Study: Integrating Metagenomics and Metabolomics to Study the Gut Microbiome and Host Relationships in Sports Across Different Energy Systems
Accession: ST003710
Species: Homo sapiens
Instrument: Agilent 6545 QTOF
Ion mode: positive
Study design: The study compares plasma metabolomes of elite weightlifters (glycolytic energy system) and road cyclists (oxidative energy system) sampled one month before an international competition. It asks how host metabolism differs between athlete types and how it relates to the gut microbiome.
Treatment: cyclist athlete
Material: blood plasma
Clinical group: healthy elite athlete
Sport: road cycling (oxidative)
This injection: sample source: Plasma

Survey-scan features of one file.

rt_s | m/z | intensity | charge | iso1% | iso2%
767 | 465.250 | 4.0e3 | - | - | -
767 | 487.232 | 3.7e3 | - | - | -
767 | 471.823 | 2.1e3 | 2 | 84 | -
768 | 480.335 | 4.0e3 | 2 | 63 | -
768 | 503.206 | 3.1e3 | 1 | 27 | -
768 | 161.096 | 3.0e3 | - | - | -
768 | 537.375 | 1.9e3 | - | - | -
768 | 942.636 | 1.9e3 | 1 | 62 | -
768 | 135.080 | 1.6e3 | - | - | -
768 | 283.225 | 1.6e3 | - | - | -
768 | 526.397 | 1.5e3 | - | - | -
768 | 133.101 | 1.4e3 | - | - | -
769 | 437.348 | 6.9e3 | 1 | 25 | -
769 | 311.295 | 5.9e3 | 1 | 22 | -
769 | 458.322 | 4.0e3 | 2 | 43 | -
769 | 449.809 | 2.9e3 | 2 | 54 | -
769 | 355.285 | 2.5e3 | - | - | -
769 | 534.394 | 1.8e3 | - | - | -
769 | 485.292 | 1.7e3 | - | - | -
769 | 57.070 | 1.4e3 | - | - | -
770 | 482.324 | 7.9e3 | 1 | 39 | -
770 | 341.306 | 6.5e3 | - | - | -
770 | 898.610 | 4.4e3 | 1 | 48 | -
770 | 305.270 | 3.8e3 | - | - | -
770 | 496.376 | 3.3e3 | - | - | -
770 | 395.278 | 2.8e3 | - | - | -
770 | 366.323 | 2.1e3 | - | - | -
770 | 151.097 | 2.0e3 | - | - | -
770 | 326.398 | 1.4e3 | - | - | -
770 | 139.112 | 1.2e3 | - | - | -
771 | 427.797 | 2.4e3 | - | - | -
771 | 227.201 | 1.9e3 | - | - | -
772 | 195.122 | 2.5e3 | - | - | -
772 | 228.232 | 1.8e3 | - | - | -
772 | 728.443 | 1.4e3 | - | - | -
772 | 115.964 | 1.3e3 | - | - | -
773 | 427.390 | 1.3e3 | - | - | -
774 | 781.604 | 1.3e3 | - | - | -
775 | 646.280 | 6.8e3 | 1 | 50 | 22
775 | 104.107 | 5.5e3 | - | - | -
